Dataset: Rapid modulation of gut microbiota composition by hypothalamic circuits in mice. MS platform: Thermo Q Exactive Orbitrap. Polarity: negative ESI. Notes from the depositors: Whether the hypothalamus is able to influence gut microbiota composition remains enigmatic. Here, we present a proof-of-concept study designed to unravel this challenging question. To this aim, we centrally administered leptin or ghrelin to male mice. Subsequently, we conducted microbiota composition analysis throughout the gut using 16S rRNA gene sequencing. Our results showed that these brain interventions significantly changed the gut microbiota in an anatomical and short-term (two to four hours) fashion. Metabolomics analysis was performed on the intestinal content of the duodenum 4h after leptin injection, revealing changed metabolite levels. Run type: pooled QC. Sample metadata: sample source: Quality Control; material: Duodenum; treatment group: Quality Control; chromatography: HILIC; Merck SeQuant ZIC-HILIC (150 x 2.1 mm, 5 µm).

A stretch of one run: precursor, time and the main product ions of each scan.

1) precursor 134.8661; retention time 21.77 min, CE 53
strong (>30%): 92.026 134.867 65.015
medium (5-30%): 89.025 66.010 91.990 91.994 79.980 86.059 69.909 51.022

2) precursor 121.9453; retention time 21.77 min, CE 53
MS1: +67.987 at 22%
strong (>30%): 61.988
medium (5-30%): 94.031 91.993

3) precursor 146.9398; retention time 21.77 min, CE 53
strong (>30%): 61.988

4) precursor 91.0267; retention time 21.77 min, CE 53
strong (>30%): 78.219 88.535 66.936 57.979

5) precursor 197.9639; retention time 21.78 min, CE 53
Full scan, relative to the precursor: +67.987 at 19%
strong (>30%): 61.988
medium (5-30%): 91.992 74.532 92.855 69.396 58.881 102.758

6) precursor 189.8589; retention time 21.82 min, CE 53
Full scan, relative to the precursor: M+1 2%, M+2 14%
strong (>30%): 61.988 143.866 161.877
medium (5-30%): 189.859

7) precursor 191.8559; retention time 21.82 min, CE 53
strong (>30%): 61.988 145.864 163.874
medium (5-30%): 191.858

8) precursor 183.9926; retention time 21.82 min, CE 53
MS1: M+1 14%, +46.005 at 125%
strong (>30%): 68.996 69.999
medium (5-30%): 113.990 57.976 93.993 91.990 117.000 89.090

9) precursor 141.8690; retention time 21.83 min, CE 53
strong (>30%): 91.989 113.128 71.401 74.627 69.517 56.470 55.636

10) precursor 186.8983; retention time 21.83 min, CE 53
strong (>30%): 61.988 122.896
medium (5-30%): 91.085 79.131 156.449 65.309 174.478 84.585 83.161 70.213

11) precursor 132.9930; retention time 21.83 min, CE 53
strong (>30%): 68.996
medium (5-30%): 115.006 74.008 73.875

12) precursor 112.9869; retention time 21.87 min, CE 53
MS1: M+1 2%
strong (>30%): 68.996
weak (<5%): 112.987
